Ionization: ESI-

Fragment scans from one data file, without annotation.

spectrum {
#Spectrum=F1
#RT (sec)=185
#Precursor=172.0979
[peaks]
  '172.098': 999
}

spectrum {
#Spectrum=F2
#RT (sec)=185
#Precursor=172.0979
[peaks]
  '79.957': 47
  '130.087': 999
  '172.098': 351
}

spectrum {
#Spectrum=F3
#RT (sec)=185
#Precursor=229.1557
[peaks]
  '229.156': 999
}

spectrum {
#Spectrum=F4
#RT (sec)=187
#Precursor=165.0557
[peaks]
  '147.045': 640
  '165.056': 999
}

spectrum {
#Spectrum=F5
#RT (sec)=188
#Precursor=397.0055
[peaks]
  '202.079': 73
  '248.015': 296
  '251.002': 246
  '397.006': 999
}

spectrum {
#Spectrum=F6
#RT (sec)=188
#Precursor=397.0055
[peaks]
  '165.056': 999
  '166.059': 91
  '397.005': 165
}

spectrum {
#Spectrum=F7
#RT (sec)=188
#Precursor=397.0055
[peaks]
  '171.983': 347
  '248.015': 567
  '251.002': 999
  '397.005': 751
}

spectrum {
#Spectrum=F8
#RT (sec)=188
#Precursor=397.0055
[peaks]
  '248.015': 252
  '251.002': 252
  '397.006': 999
}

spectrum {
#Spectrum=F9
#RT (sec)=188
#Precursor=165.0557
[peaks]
  '147.045': 643
  '165.056': 999
}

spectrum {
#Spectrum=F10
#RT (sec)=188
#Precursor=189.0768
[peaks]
  '189.077': 999
}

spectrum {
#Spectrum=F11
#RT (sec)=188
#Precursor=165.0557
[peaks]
  '165.056': 999
}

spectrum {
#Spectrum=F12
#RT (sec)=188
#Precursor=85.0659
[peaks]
  '69.035': 999
  '85.066': 955
}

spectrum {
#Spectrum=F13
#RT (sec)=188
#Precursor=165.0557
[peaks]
  '147.045': 675
  '165.055': 999
}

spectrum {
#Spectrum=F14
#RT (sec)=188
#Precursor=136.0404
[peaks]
  '92.051': 939
  '136.040': 999
}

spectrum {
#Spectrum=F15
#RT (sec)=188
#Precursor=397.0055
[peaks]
  '202.079': 70
  '248.015': 270
  '251.002': 230
  '397.006': 999
}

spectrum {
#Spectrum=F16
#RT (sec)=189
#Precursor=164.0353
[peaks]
  '164.035': 999
}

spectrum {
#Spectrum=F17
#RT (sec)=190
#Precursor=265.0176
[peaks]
  '124.017': 190
  '265.018': 999
}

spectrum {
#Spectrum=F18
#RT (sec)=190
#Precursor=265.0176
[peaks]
  '124.017': 195
  '265.018': 999
}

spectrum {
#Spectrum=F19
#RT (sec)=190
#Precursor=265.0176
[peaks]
  '124.017': 242
  '265.018': 999
}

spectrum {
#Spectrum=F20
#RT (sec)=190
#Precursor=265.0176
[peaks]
  '124.017': 199
  '265.018': 999
}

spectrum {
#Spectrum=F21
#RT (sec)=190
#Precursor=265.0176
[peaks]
  '265.018': 999
}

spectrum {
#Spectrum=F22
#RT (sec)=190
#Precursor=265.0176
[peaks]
  '202.079': 47
  '265.018': 999
}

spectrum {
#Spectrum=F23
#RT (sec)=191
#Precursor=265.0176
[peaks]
  '202.079': 67
  '265.018': 999
}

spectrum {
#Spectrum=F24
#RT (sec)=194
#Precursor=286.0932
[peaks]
  '123.033': 999
}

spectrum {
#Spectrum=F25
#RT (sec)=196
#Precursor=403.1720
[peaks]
  '323.161': 714
  '403.172': 999
}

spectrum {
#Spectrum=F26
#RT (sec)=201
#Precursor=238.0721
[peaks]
  '238.072': 999
}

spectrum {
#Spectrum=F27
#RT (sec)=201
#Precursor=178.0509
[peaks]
  '178.051': 999
}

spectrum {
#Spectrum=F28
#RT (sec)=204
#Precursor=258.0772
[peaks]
  '258.077': 999
}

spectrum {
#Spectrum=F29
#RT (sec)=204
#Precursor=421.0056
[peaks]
  '421.005': 999
}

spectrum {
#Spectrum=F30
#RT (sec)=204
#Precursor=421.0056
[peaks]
  '202.079': 59
  '421.006': 999
}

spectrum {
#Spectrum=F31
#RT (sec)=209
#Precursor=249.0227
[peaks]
  '108.022': 578
  '249.023': 999
}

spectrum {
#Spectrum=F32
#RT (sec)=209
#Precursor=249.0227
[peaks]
  '108.022': 592
  '249.023': 999
}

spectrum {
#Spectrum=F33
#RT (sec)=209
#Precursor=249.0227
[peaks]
  '108.022': 599
  '249.023': 999
}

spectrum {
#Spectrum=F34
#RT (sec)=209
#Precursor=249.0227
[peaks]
  '108.022': 621
  '249.023': 999
}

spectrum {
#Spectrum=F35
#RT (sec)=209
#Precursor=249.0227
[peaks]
  '108.022': 608
  '249.023': 999
}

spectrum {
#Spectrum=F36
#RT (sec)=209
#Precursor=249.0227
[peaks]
  '108.022': 52
  '249.023': 999
}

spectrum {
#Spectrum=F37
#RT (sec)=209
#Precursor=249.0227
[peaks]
  '108.022': 56
  '249.023': 999
}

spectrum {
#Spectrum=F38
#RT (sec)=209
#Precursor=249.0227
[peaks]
  '108.022': 55
  '249.023': 999
}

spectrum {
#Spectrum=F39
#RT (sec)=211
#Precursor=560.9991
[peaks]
  '481.042': 115
  '560.999': 999
}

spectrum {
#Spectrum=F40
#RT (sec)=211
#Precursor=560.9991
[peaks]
  '560.999': 999
}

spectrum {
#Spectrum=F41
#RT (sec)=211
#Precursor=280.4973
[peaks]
  '79.957': 587
  '108.022': 448
  '155.989': 149
  '171.984': 999
  '202.079': 763
  '203.082': 120
  '248.015': 410
  '251.002': 772
}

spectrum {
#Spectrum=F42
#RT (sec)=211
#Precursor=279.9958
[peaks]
  '79.957': 26
  '108.022': 22
  '110.072': 17
  '154.062': 19
  '171.984': 40
  '202.079': 22
  '248.015': 48
  '251.002': 22
  '279.996': 999
}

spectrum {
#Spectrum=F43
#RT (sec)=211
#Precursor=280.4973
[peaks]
  '280.497': 999
}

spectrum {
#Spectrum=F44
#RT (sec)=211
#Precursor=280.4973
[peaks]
  '63.962': 55
  '79.957': 757
  '80.965': 71
  '95.014': 56
  '108.022': 752
  '109.025': 36
  '141.002': 26
  '155.989': 116
  '158.976': 31
  '171.044': 23
  '171.984': 999
  '172.987': 72
  '173.979': 35
  '202.079': 286
  '203.082': 32
  '223.007': 62
  '247.007': 41
  '248.015': 256
  '249.020': 50
  '251.002': 713
  '252.006': 97
  '253.001': 28
}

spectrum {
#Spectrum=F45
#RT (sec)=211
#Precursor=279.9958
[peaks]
  '63.962': 16
  '79.957': 233
  '80.965': 20
  '108.022': 247
  '110.072': 28
  '155.989': 49
  '171.984': 331
  '172.987': 19
  '202.079': 25
  '223.007': 18
  '248.015': 192
  '249.019': 22
  '251.002': 183
  '252.006': 23
  '279.996': 999
}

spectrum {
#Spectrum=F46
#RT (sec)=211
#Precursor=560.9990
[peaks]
  '481.042': 393
  '560.999': 999
}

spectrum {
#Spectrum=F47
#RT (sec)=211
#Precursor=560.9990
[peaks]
  '481.042': 338
  '560.999': 999
}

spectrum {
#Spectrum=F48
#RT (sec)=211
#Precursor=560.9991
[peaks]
  '481.042': 393
  '560.999': 999
}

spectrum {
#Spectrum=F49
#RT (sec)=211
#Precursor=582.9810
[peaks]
  '64.777': 50
  '582.982': 999
}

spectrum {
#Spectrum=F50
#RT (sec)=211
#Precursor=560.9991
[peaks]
  '560.998': 999
}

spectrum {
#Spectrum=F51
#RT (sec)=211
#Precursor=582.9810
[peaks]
  '582.982': 999
}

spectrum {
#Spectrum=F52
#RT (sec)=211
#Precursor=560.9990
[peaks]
  '481.042': 113
  '560.999': 999
}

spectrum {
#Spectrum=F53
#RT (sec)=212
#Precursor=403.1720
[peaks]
  '323.161': 999
}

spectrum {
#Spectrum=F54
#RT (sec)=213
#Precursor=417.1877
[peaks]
  '87.009': 325
  '130.087': 561
  '199.182': 291
  '337.177': 999
  '417.188': 398
}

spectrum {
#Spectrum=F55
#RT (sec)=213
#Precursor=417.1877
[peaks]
  '130.087': 648
  '337.177': 999
}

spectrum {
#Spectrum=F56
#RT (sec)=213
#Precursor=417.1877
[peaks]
  '87.009': 88
  '130.087': 197
  '337.177': 741
  '399.177': 103
  '417.188': 999
}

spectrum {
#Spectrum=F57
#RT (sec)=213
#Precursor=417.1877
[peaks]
  '337.177': 842
  '417.188': 999
}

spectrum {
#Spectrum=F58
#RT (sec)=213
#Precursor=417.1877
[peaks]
  '337.177': 999
}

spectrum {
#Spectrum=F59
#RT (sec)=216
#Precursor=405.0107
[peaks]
  '202.079': 61
  '405.011': 999
}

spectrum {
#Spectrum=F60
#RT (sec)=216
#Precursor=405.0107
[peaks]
  '202.079': 49
  '405.011': 999
}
